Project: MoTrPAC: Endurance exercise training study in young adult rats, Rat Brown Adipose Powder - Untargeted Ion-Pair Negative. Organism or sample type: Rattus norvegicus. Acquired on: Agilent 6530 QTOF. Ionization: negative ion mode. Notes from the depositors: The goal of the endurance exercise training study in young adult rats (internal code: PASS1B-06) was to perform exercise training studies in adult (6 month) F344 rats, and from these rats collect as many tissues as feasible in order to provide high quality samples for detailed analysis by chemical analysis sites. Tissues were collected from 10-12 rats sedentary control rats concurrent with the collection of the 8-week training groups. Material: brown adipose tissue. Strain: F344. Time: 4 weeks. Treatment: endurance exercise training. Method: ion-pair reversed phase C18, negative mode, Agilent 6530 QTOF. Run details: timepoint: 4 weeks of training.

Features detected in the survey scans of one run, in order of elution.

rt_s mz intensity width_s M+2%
164 511.952 3.0e3 17 -
166 418.140 5.1e3 5 -
170 436.073 2.3e3 15 -
170 396.120 2.2e3 4 -
180 129.061 8.0e3 12 -
180 369.053 2.3e3 10 -
181 305.023 5.4e3 14 -
181 327.005 2.5e3 11 -
181 211.064 2.2e3 11 -
183 287.050 3.0e3 12 -
186 387.118 4.7e3 9 -
187 276.941 3.5e3 16 -
187 534.916 2.4e3 15 -
191 358.948 3.2e3 18 -
192 374.920 2.3e3 22 -
193 440.960 3.0e3 7 -
193 492.943 2.7e3 43 -
194 217.854 3.6e3 27 -
195 434.951 4.8e3 36 -
196 416.979 3.9e3 35 -
196 412.933 2.5e3 40 -
197 314.873 2.4e3 36 -
197 390.861 2.2e3 32 -
199 334.977 3.3e3 33 -
200 982.993 4.4e3 4 -
200 1079.941 4.1e3 4 -
200 318.976 2.7e3 43 -
200 376.918 2.3e3 23 -
200 378.907 2.3e3 37 -
201 1051.947 9.1e3 3 -
201 966.002 4.3e3 4 -
202 518.946 2.3e3 12 -
204 358.960 2.1e3 4 -
205 505.000 2.9e3 39 -
206 440.968 3.4e3 26 -
206 518.950 2.9e3 23 -
207 176.988 2.6e3 38 -
207 202.988 2.4e3 12 -
207 436.948 2.3e3 33 -
209 340.994 4.8e3 37 -
209 267.935 4.5e3 36 -
209 447.921 3.5e3 34 -
209 638.970 2.2e3 47 -
210 534.923 2.7e3 29 -
212 249.978 5.1e3 37 -
215 158.939 8.7e3 37 -
215 410.938 3.1e3 46 -
215 574.949 2.9e3 39 -
215 580.983 2.8e3 36 -
216 365.919 4.1e3 36 -
216 598.957 3.2e3 33 -
216 511.951 3.0e3 31 -
216 189.957 3.0e3 37 -
216 347.946 2.7e3 37 -
216 522.968 2.7e3 34 -
216 616.936 2.4e3 5 -
217 291.989 9.2e3 29 -
217 443.035 6.2e3 6 -
217 429.949 3.4e3 35 -
217 529.923 3.3e3 33 -
217 383.013 3.0e3 8 -
217 406.992 2.5e3 6 -
218 349.077 6.5e3 7 -
218 465.015 2.7e3 8 -
218 507.066 2.6e3 7 -
218 251.974 2.2e3 35 -
219 425.062 4.6e3 8 -
219 535.154 4.1e3 6 -
219 440.027 3.4e3 7 -
220 118.926 3.1e3 23 -
220 385.009 2.6e3 8 -
221 425.992 2.4e3 4 -
221 326.018 2.3e3 4 -
222 168.028 4.1e3 14 -
222 537.028 2.9e3 11 -
222 261.987 2.5e3 5 -
222 359.045 2.4e3 11 -
223 515.046 6.1e3 10 -
223 414.127 5.9e3 13 -
223 337.063 5.8e3 12 -
224 349.019 9.6e3 10 49
224 500.082 3.4e3 11 -
224 347.017 3.4e3 8 -
225 366.999 4.2e3 17 -
226 215.961 9.6e3 6 -
226 132.924 7.1e3 8 -
226 201.981 5.4e3 6 -
226 227.960 4.2e3 5 -
226 102.056 3.2e3 11 -
226 678.064 2.8e3 8 -
226 100.933 2.5e3 7 -
226 478.100 2.3e3 8 -
227 115.921 4.4e3 8 -
228 346.011 8.7e3 10 -
229 371.000 4.9e3 12 -
229 516.048 4.0e3 10 -
229 522.063 3.6e3 11 -
229 700.047 3.2e3 10 -
229 540.035 3.0e3 10 -
229 722.028 2.6e3 6 -
229 372.997 2.2e3 11 -
230 353.028 6.1e3 12 -
230 258.979 3.4e3 4 -
230 261.987 2.5e3 8 -
231 467.036 2.2e3 6 -
232 436.108 4.7e3 7 -
232 117.929 4.2e3 11 -
232 326.017 3.2e3 8 -
232 244.014 2.7e3 7 -
232 114.935 2.2e3 12 -
233 349.076 4.2e3 7 -
234 443.035 4.2e3 7 -
234 425.063 3.7e3 7 -
234 535.154 2.5e3 7 -
235 216.854 5.2e3 30 -
236 134.895 3.0e3 14 -
237 482.984 2.4e3 27 -
238 59.015 3.1e3 29 -
238 449.919 2.4e3 13 -
239 130.944 5.0e3 28 -
239 498.983 4.2e3 23 -
239 440.967 2.3e3 25 -
239 580.985 2.3e3 19 -
241 511.952 4.1e3 24 -
241 456.995 4.0e3 24 -
241 463.012 3.4e3 24 -
241 492.946 2.7e3 22 -
241 394.961 2.6e3 27 -
242 374.992 6.8e3 24 -
242 316.979 5.5e3 26 -
242 199.851 2.6e3 29 -
242 476.965 2.5e3 26 -
242 656.953 2.4e3 12 -
242 573.964 2.4e3 19 -
242 390.860 2.2e3 20 -
243 529.924 4.5e3 24 -
243 422.996 4.3e3 23 -
243 340.994 3.9e3 26 -
243 416.979 3.5e3 24 -
243 494.937 2.7e3 23 -
243 413.984 2.5e3 22 -
243 431.942 2.2e3 21 -
244 534.924 2.6e3 23 -
245 516.955 4.1e3 25 -
245 189.957 4.1e3 29 -
245 368.923 3.6e3 25 -
245 218.007 2.5e3 25 -
245 538.998 2.2e3 24 -
246 381.009 6.5e3 24 -
246 556.971 4.5e3 24 -
247 574.948 3.6e3 23 -
247 234.865 2.2e3 25 -
247 558.965 2.2e3 20 -
248 392.965 5.3e3 27 -
248 434.950 3.8e3 24 -
248 598.959 3.5e3 23 -
248 400.979 3.1e3 24 -
248 412.933 2.9e3 28 -
248 611.924 2.5e3 21 -
248 318.975 2.5e3 26 -
248 576.939 2.4e3 25 -
248 455.995 2.3e3 24 -
248 610.907 2.2e3 17 -
249 236.972 7.1e3 28 -
249 398.982 6.5e3 25 -
249 429.949 5.1e3 24 -
249 118.926 3.3e3 27 -
249 334.977 3.0e3 10 -
249 605.911 2.6e3 23 -
249 353.963 2.6e3 9 -
249 251.974 2.2e3 27 -
250 480.985 5.1e3 25 -
250 410.939 2.9e3 26 -
250 159.940 2.5e3 21 -
251 299.006 8.4e3 26 -
251 267.935 5.7e3 28 -
251 531.919 3.3e3 19 -
252 141.017 9.4e3 25 -
252 474.968 5.3e3 25 -
252 447.921 4.2e3 27 -
252 435.966 3.7e3 25 -
252 367.915 2.7e3 28 -
252 510.935 2.5e3 26 -
252 532.921 2.4e3 23 -
252 289.883 2.4e3 25 -
253 347.946 4.5e3 26 -
253 232.869 4.4e3 26 -
253 504.934 2.3e3 22 -
254 124.008 2.8e3 13 -
256 282.084 2.2e3 6 -
257 229.998 4.9e3 13 -
258 132.030 9.8e3 8 -
258 247.973 2.5e3 11 -
258 480.016 2.5e3 7 -
259 317.980 8.7e3 7 -
259 231.956 7.6e3 7 -
259 436.052 6.6e3 6 -
259 303.015 5.6e3 8 -
259 442.069 4.0e3 5 -
259 200.973 3.8e3 7 -
259 342.970 3.8e3 5 -
260 320.988 5.5e3 6 39
260 115.921 3.9e3 6 -
260 309.031 3.2e3 6 -
260 472.998 2.8e3 6 -
260 458.034 2.5e3 6 -
261 386.987 3.2e3 12 -
261 244.963 2.7e3 9 -
263 266.946 1.1e4 7 -
264 335.049 4.4e3 6 -
264 325.008 2.4e3 7 -
265 165.005 8.6e3 9 -
265 197.032 7.1e3 9 -
266 166.012 2.2e3 9 -
270 368.923 2.2e3 17 -
271 434.951 3.2e3 14 -
271 363.924 2.3e3 19 -
271 463.012 2.2e3 16 -
272 299.006 8.1e3 16 -
272 365.136 3.5e3 9 -
272 340.996 2.9e3 18 -
272 518.953 2.5e3 12 -
272 538.997 2.2e3 19 -
273 381.009 4.9e3 20 -
273 556.971 3.8e3 59 -
273 456.995 3.3e3 17 -
273 498.984 3.0e3 67 -
273 611.926 2.8e3 15 -
273 318.976 2.8e3 25 -
274 236.972 6.3e3 77 -
274 474.968 4.5e3 19 -
274 480.984 3.8e3 19 -
274 476.963 2.6e3 66 -
274 394.963 2.5e3 14 -
275 398.982 5.9e3 62 -
275 392.965 5.7e3 17 -
275 334.977 2.7e3 14 -
275 412.934 2.5e3 25 -
275 534.927 2.5e3 11 -
276 374.992 5.0e3 17 -
276 516.956 3.7e3 14 -
277 422.998 3.0e3 19 -
277 400.978 2.7e3 60 -
277 492.947 2.7e3 16 -
277 574.949 2.5e3 19 -
279 199.851 2.3e3 27 -
280 619.002 2.3e3 11 -
281 527.094 3.9e3 7 47
281 173.962 3.6e3 8 -
281 501.023 3.5e3 7 -
281 342.030 3.1e3 9 -
281 337.926 2.9e3 11 -
281 512.981 2.7e3 6 -
281 454.995 2.7e3 8 -
281 486.066 2.5e3 12 -
281 480.050 2.3e3 11 -
281 377.937 2.2e3 11 -
282 351.132 1.1e4 6 -
282 337.025 1.0e4 7 -
282 442.083 1.0e4 6 -
282 427.119 6.7e3 7 -
282 340.034 6.6e3 9 -
282 500.002 6.1e3 5 -
282 422.036 5.1e3 9 56
282 509.121 4.9e3 7 -
282 360.162 4.8e3 5 -
282 173.102 4.0e3 7 -
282 524.086 3.2e3 6 -
282 280.013 3.1e3 9 -
282 532.176 3.1e3 5 -
282 328.078 3.0e3 9 -
282 451.114 2.9e3 6 -
282 609.097 2.9e3 7 -
282 509.029 2.8e3 7 -
282 470.976 2.5e3 12 -
282 433.136 2.5e3 6 -
282 124.008 2.5e3 9 -
282 503.007 2.5e3 6 -
282 502.104 2.4e3 5 -
282 591.125 2.4e3 6 -
282 436.148 2.3e3 6 -
282 550.150 2.3e3 4 -
282 482.993 2.2e3 5 -
282 604.039 2.2e3 9 -
283 404.064 8.2e3 10 -
283 445.091 5.8e3 7 33
283 504.040 4.4e3 10 49
283 372.993 4.4e3 8 -
283 419.029 3.6e3 9 -
283 498.021 3.3e3 10 -
283 580.024 3.0e3 10 -
283 334.920 2.8e3 7 -
283 103.921 2.8e3 9 -
283 614.179 2.4e3 5 -
283 582.016 2.3e3 9 -
283 662.028 2.3e3 9 -
284 379.977 2.9e3 10 -
284 617.975 2.5e3 6 -
289 316.979 5.3e3 56 -
289 159.940 3.0e3 30 -
291 492.948 2.6e3 7 -
292 534.925 2.2e3 32 -
294 232.869 3.6e3 44 -
294 576.939 2.4e3 45 -
296 605.909 2.9e3 55 -
296 492.947 2.9e3 40 -
297 383.115 2.9e3 10 -
298 428.027 9.4e3 10 -
298 569.104 6.5e3 12 -
298 645.089 2.8e3 13 -
298 627.017 2.5e3 11 -
298 975.209 2.2e3 7 -
299 605.036 9.7e3 11 -
299 569.102 7.0e3 11 -
300 394.960 2.5e3 52 -
300 603.040 2.4e3 10 -
307 292.992 2.5e3 30 -
308 623.886 2.2e3 52 -
311 425.080 1.0e4 8 12
311 412.935 2.6e3 49 -
311 307.931 2.3e3 56 -
313 274.104 2.6e3 6 -
314 347.946 6.5e3 57 -
315 267.935 8.2e3 65 -
315 511.951 3.8e3 43 -
315 416.980 3.2e3 53 -
315 352.948 2.2e3 21 -
317 447.922 5.9e3 55 -
317 891.114 2.7e3 6 -
317 549.038 2.3e3 8 -
317 560.993 2.3e3 9 -
318 467.035 8.1e3 7 -
318 544.980 6.9e3 9 -
318 557.985 3.1e3 11 -
318 497.982 2.7e3 33 -
318 449.917 2.7e3 47 -
318 480.882 2.6e3 32 -
318 494.936 2.5e3 28 -
318 579.972 2.3e3 11 -
318 625.025 2.2e3 8 -
319 249.978 1.1e4 88 -
319 1079.941 1.1e4 4 -
319 955.972 7.5e3 4 -
319 966.002 6.0e3 5 -
319 543.020 4.4e3 9 -
319 1062.019 4.0e3 4 -
319 1155.979 3.8e3 3 -
319 1122.959 3.5e3 4 -
319 957.970 3.2e3 3 -
319 207.967 2.9e3 43 -
319 580.985 2.2e3 45 -
319 534.929 2.2e3 25 -
320 365.919 8.5e3 78 -
320 410.939 3.4e3 19 -
320 201.958 3.0e3 56 -
320 593.949 2.6e3 30 -
320 292.992 2.4e3 40 -
320 431.942 2.2e3 35 -
320 134.895 2.2e3 30 -
321 679.194 5.7e3 6 -
321 531.921 3.0e3 47 -
321 368.923 2.9e3 55 -
321 415.980 2.8e3 46 -
321 353.963 2.6e3 50 -
322 429.949 5.3e3 75 -
322 529.925 5.0e3 52 -
322 367.915 4.4e3 54 -
322 586.935 2.3e3 52 -
323 331.981 2.9e3 53 -
323 462.925 2.8e3 64 -
323 484.905 2.7e3 46 -
324 415.062 3.1e3 5 -
325 525.901 2.3e3 40 -
325 366.923 2.2e3 57 -
325 349.939 2.1e3 71 -
326 135.030 8.0e3 6 -
326 445.912 2.2e3 14 -
327 293.017 3.9e3 7 -
328 189.957 6.4e3 59 -
329 289.883 3.4e3 65 -
329 413.983 2.6e3 55 -
330 491.964 3.4e3 55 -
330 455.995 3.0e3 85 -
331 373.991 2.9e3 30 -
332 544.147 5.8e3 8 -
332 504.935 3.3e3 48 -
332 546.161 3.1e3 8 -
332 464.919 2.2e3 16 -
333 578.188 8.4e3 6 13
333 437.045 3.4e3 4 -
334 355.041 9.8e3 6 -
334 558.163 9.7e3 7 -
334 576.173 7.8e3 6 -
334 569.066 6.1e3 4 -
334 388.980 5.3e3 5 -
334 445.991 4.4e3 5 -
334 390.971 3.8e3 4 -
334 467.973 3.1e3 5 -
334 453.009 3.0e3 8 -
334 241.083 2.7e3 5 -
